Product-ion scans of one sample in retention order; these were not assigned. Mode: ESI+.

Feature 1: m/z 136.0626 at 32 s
BEGIN PEAKS
119.0353,100.0;
136.0611,57.2;
92.0247,15.3;
93.0281,8.2;
67.0305,6.1;
120.0373,4.5;
94.0441,4.4;
109.0508,4.2;
118.0638,2.7;
124.9754,2.7;
126.9748,2.7
END PEAKS

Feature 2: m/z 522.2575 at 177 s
BEGIN PEAKS
128.1065,100.0;
241.1902,53.4;
213.1229,39.6;
230.1375,28.0;
212.1272,27.7;
86.0973,26.8;
325.2120,25.6;
277.1894,23.8;
197.1299,22.2;
269.1843,21.1;
169.1326,20.9;
199.1805,20.7;
162.0906,20.6;
227.1731,20.2;
164.1082,18.2;
402.2241,17.4;
248.1484,14.0;
120.0808,13.9;
201.1228,13.4;
436.2833,13.3;
242.1929,12.7;
194.1193,10.1
END PEAKS

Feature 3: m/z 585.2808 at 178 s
BEGIN PEAKS
539.2382,100.0;
540.2430,32.7;
310.1071,12.2;
282.0757,11.5;
583.2963,10.3;
585.2806,9.9;
541.2443,6.8;
213.1231,4.2;
178.0860,3.9;
311.1082,2.8;
86.0961,2.8;
283.0806,2.8;
116.0691,2.6;
238.0860,2.5;
162.0886,2.4;
291.1663,2.4;
266.0800,2.2;
503.2083,2.1;
143.1199,2.0
END PEAKS

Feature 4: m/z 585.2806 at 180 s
BEGIN PEAKS
539.2369,100.0;
540.2426,33.6;
310.1073,14.3;
282.0755,9.9;
541.2466,6.1;
585.2859,4.3;
583.2942,4.0;
183.1482,3.3;
213.1224,2.9;
120.0800,2.7;
229.1525,2.7;
283.0817,2.3;
360.1382,2.3;
116.0716,2.0
END PEAKS

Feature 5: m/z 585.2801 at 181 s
BEGIN PEAKS
539.2386,100.0;
540.2423,38.8;
282.0761,11.2;
310.1066,9.8;
541.2484,9.8;
585.2811,7.3;
120.0807,3.8;
311.1111,3.3;
521.2338,3.3;
283.0780,3.0;
128.1059,2.8;
583.2806,2.7;
86.0964,2.6;
266.0854,2.4
END PEAKS

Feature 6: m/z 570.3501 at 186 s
BEGIN PEAKS
243.1327,100.0;
356.2154,45.7;
539.2406,39.5;
213.1235,37.3;
215.1371,34.7;
230.1135,29.1;
282.0748,21.1;
116.0718,18.6;
244.1371,17.4;
86.0983,16.8;
147.0772,15.8;
540.2444,12.8;
185.1650,11.3;
468.2430,10.5;
342.2050,9.9;
70.0650,9.1;
275.1739,9.1;
162.0899,8.8;
120.0858,8.5;
359.1964,8.2;
233.1637,7.7;
357.2226,7.5
END PEAKS

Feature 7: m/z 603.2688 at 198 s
BEGIN PEAKS
415.1634,100.0;
227.0579,46.4;
245.0691,20.5;
416.1677,19.2;
228.0624,4.6;
417.1675,4.6;
301.1398,3.8;
120.0800,3.1;
159.0914,2.5;
263.0777,2.4;
397.1521,2.3;
136.0735,2.2;
209.0464,2.1
END PEAKS

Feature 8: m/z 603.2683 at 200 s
BEGIN PEAKS
415.1633,100.0;
227.0585,45.2;
416.1660,23.7;
245.0685,14.6;
86.0973,4.6;
162.0910,4.1;
263.0803,4.0;
228.0625,3.2;
246.0754,2.9;
209.0468,2.8;
397.1511,2.6;
301.1392,2.6;
243.1346,2.4;
357.1789,2.2;
417.1624,2.1
END PEAKS

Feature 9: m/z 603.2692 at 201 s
BEGIN PEAKS
415.1635,100.0;
227.0578,43.7;
245.0687,21.4;
416.1679,21.1;
417.1689,4.9;
228.0627,3.8;
209.0476,2.8;
263.0805,2.4
END PEAKS

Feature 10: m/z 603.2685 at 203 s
BEGIN PEAKS
415.1637,100.0;
227.0586,47.8;
416.1668,27.0;
245.0691,22.3;
417.1684,4.6;
228.0623,4.2;
263.0803,3.3;
120.0801,2.7;
86.0965,2.3;
229.0638,2.1
END PEAKS

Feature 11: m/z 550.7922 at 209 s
BEGIN PEAKS
230.1122,100.0;
414.2484,85.3;
365.2184,39.2;
136.0740,36.1;
337.2255,35.2;
229.1537,27.3;
415.2537,26.2;
213.0874,24.4;
268.0959,21.8;
155.0818,21.3;
185.1650,18.8;
183.1478,17.4;
235.1460,17.4;
110.0724,16.4;
120.0816,15.7;
507.2191,14.8;
245.1281,14.2;
252.1359,13.7;
263.1371,13.0;
338.2276,13.0;
318.1452,12.4;
86.0959,12.2
END PEAKS

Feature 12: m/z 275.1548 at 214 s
BEGIN PEAKS
136.0618,100.0;
159.0687,29.3;
258.1500,15.9;
150.0897,15.6;
137.0656,14.4;
199.0726,11.9;
187.0703,10.9;
162.0568,9.4;
104.0723,9.3;
160.0780,9.2;
173.0784,8.3;
229.0813,7.4;
176.1134,6.9;
158.9327,6.5;
142.9532,6.3;
132.9569,6.2;
225.0381,6.0;
257.9585,5.8;
173.9642,5.7;
132.0454,5.6;
214.0311,5.5;
197.0770,5.3
END PEAKS

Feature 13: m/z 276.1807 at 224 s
BEGIN PEAKS
136.0611,100.0;
276.1830,25.9;
258.1494,14.7;
160.0738,11.3;
137.0661,11.2;
211.0629,10.6;
232.1562,10.4;
172.0745,9.6;
258.2052,9.4;
260.1661,8.9;
158.0613,7.0;
146.0577,7.0;
199.0689,7.0;
175.0636,6.5;
197.0863,6.0;
161.0782,4.5;
184.1721,4.4;
194.9993,4.3;
188.0706,4.1;
157.1862,4.1;
230.1505,4.0;
119.0339,4.0
END PEAKS

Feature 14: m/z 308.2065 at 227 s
BEGIN PEAKS
136.0614,100.0;
276.1825,22.8;
152.0558,13.4;
81.0710,6.7;
238.0831,6.0;
290.2133,5.7;
171.1136,5.0;
119.0361,4.7;
147.0760,4.6;
200.0739,4.3;
149.0921,4.0;
126.9876,3.7;
170.0514,3.6;
264.0698,3.5;
250.0625,3.2;
202.1090,3.0;
266.0849,3.0;
201.0531,2.9;
86.0979,2.9;
123.0116,2.9;
161.0925,2.9;
239.0654,2.9
END PEAKS

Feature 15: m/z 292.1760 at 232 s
BEGIN PEAKS
136.0616,100.0;
292.1765,22.0;
152.0563,16.5;
175.0617,7.5;
276.1614,4.8;
119.0347,4.6;
135.0288,4.3;
137.0650,3.7;
188.0768,3.5;
95.0841,2.9;
178.0484,2.8;
136.0344,2.7;
193.1344,2.4;
149.0747,2.3;
112.0524,2.2;
94.0417,2.0
END PEAKS

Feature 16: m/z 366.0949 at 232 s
BEGIN PEAKS
366.0972,100.0;
210.0772,46.0;
282.1003,23.9;
152.0556,20.5;
136.0615,19.0;
182.0810,15.5;
197.0715,15.3;
346.2387,15.3;
350.1994,13.6;
347.2404,11.7;
159.0897,11.0;
246.1471,10.7;
178.0682,10.4;
232.1166,10.0;
364.2478,10.0;
353.1909,9.8;
327.6700,9.4;
165.0443,9.3;
364.2028,9.2;
211.0856,8.4;
123.0711,8.3;
297.1212,8.1
END PEAKS

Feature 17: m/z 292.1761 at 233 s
BEGIN PEAKS
136.0610,100.0;
292.1778,32.5;
152.0577,10.7;
137.0634,6.7;
119.0349,6.1;
175.0628,4.4;
276.1591,4.1;
171.0658,3.3;
135.0297,3.1;
84.0462,3.0;
290.1638,2.8;
274.2107,2.7;
222.0770,2.4;
72.0819,2.3;
203.1252,2.3;
185.0877,2.2;
188.0686,2.2;
84.0808,2.1;
162.0487,2.1
END PEAKS

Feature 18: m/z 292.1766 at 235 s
BEGIN PEAKS
136.0615,100.0;
292.1749,36.0;
152.0562,20.9;
276.1616,6.8;
137.0671,6.0;
135.0317,5.9;
123.0774,4.8;
248.1685,4.7;
180.1393,4.1;
119.0359,3.9;
153.0532,3.9;
175.0600,3.8;
244.1336,3.5;
121.1041,3.4;
210.0927,3.4;
193.0274,3.3;
201.0819,3.2;
273.0981,2.9;
109.1108,2.8;
211.1026,2.7;
76.0389,2.7;
156.0732,2.7
END PEAKS

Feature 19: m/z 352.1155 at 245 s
BEGIN PEAKS
352.1138,100.0;
210.0787,13.8;
336.1797,13.1;
350.2043,8.3;
116.0757,8.2;
269.1113,7.3;
86.0643,6.1;
128.0561,5.9;
302.1841,5.7;
131.0522,5.4;
152.0531,5.3;
346.1474,5.2;
238.0930,5.1;
281.0801,5.0;
211.0841,4.9;
117.0667,4.8;
77.0400,4.7;
174.0554,4.7;
178.0623,4.7;
208.0167,4.7;
107.0876,4.6;
330.1565,4.6
END PEAKS

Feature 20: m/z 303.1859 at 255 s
BEGIN PEAKS
136.0614,100.0;
160.9908,16.2;
298.2043,13.6;
116.0686,12.0;
284.1651,11.3;
137.0636,10.8;
262.1847,10.6;
98.9740,10.1;
280.1858,9.7;
185.0139,9.6;
161.0643,8.6;
286.1798,8.2;
266.1761,7.2;
69.0714,6.2;
107.0836,6.1;
210.1528,6.0;
186.0829,5.8;
256.1702,5.6;
131.0857,5.3;
67.0587,4.9;
96.0831,4.9;
207.0551,4.9
END PEAKS

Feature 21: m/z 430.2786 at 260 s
BEGIN PEAKS
258.1691,100.0;
430.2797,51.6;
184.1329,26.8;
259.1731,15.6;
240.1579,11.3;
186.1474,10.2;
154.1225,8.0;
210.1477,7.6;
166.1218,7.3;
172.1327,6.5;
168.1379,6.1;
155.1081,4.9;
222.1475,3.8;
241.1619,3.1;
228.1570,3.0;
185.1375,2.9;
86.0597,2.9;
192.1400,2.2
END PEAKS

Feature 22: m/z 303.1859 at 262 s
BEGIN PEAKS
136.0611,100.0;
137.0648,12.0;
298.2021,9.0;
280.1882,7.4;
185.1246,6.3;
206.1515,4.7;
286.1793,4.0;
176.1187,3.9;
210.1490,3.8;
262.1811,3.5;
224.1647,3.3;
281.1914,3.2;
107.0850,2.7;
160.9934,2.7;
157.1097,2.6;
124.0757,2.5;
105.0713,2.2;
151.1107,2.2;
152.0552,2.2;
67.0529,2.1;
196.1321,2.0
END PEAKS

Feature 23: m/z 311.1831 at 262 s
BEGIN PEAKS
152.0563,100.0;
284.0896,54.7;
240.1015,48.7;
212.0703,42.8;
266.0816,32.1;
280.1901,21.4;
285.0950,12.4;
153.0574,9.3;
238.0850,7.4;
210.0936,7.3;
252.1949,7.1;
241.1062,6.7;
135.0302,6.4;
136.0629,6.4;
193.1208,6.1;
225.0772,6.0;
202.0736,5.9;
93.0713,5.5;
267.0841,5.5;
235.1898,5.1;
190.0718,4.6;
166.0725,4.2
END PEAKS

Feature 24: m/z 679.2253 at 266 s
BEGIN PEAKS
352.1143,100.0;
350.0986,67.0;
353.1177,17.3;
351.1027,16.0;
354.1160,2.2
END PEAKS

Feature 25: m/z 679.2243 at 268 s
BEGIN PEAKS
352.1147,100.0;
350.0990,52.6;
353.1177,20.0;
351.1028,11.4;
334.1059,3.4;
354.1204,3.0
END PEAKS

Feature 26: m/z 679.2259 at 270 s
BEGIN PEAKS
350.0994,100.0;
352.1147,63.5;
351.1029,19.8;
353.1189,10.6
END PEAKS

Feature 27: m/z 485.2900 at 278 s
BEGIN PEAKS
412.2837,100.0;
337.2524,52.9;
413.2866,32.1;
319.2411,20.2;
227.1415,19.1;
338.2570,15.0;
430.2956,12.7;
209.1316,12.5;
158.0823,11.6;
213.1622,11.1;
470.2881,9.9;
227.1783,7.9;
159.1172,7.2;
468.2404,6.8;
211.1481,6.7;
414.2916,6.6;
199.1463,6.2;
431.3004,5.5;
185.1313,5.1;
320.2455,5.0;
243.1723,4.7;
295.2074,4.5
END PEAKS

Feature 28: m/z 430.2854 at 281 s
BEGIN PEAKS
258.1691,100.0;
430.2807,46.5;
184.1322,16.7;
136.0617,15.3;
240.1585,13.9;
186.1481,13.2;
259.1740,12.9;
168.1379,12.2;
166.1233,8.8;
154.1239,8.5;
210.1492,7.3;
172.1329,7.0;
155.1069,7.0;
86.0611,5.3;
222.1500,4.6;
109.1013,3.5;
428.3209,3.2;
296.2216,3.0;
81.0706,2.9;
336.2594,2.6;
242.1759,2.5;
241.1610,2.4
END PEAKS

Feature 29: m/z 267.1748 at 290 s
BEGIN PEAKS
136.0609,100.0;
145.1114,9.2;
144.1025,7.7;
123.0782,7.6;
137.0640,5.7;
116.0704,5.0;
152.1435,4.7;
216.1239,4.3;
119.0345,4.1;
166.1233,3.7;
260.1894,3.3;
157.1097,3.3;
140.1435,2.8;
121.1055,2.7;
110.0970,2.5;
95.0884,2.4;
158.1049,2.4;
109.1032,2.2;
202.1071,2.2;
226.1793,2.1;
258.1743,2.1;
96.0808,2.0
END PEAKS

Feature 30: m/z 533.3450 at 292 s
BEGIN PEAKS
398.2892,100.0;
399.2927,26.3;
226.1795,10.9;
258.1696,10.3;
140.1427,5.3;
400.2974,2.8;
227.1837,2.6;
208.1678,2.3;
132.0659,2.2;
196.1692,2.1
END PEAKS

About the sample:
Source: Pseudomonas aeruginosa
MS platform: impact
Porcine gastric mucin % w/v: 0.5
Time: 72 h
Setting: static 24-well plate, 37 C
Medium: Soothill artificial sputum medium
Strain: PAO1
Title: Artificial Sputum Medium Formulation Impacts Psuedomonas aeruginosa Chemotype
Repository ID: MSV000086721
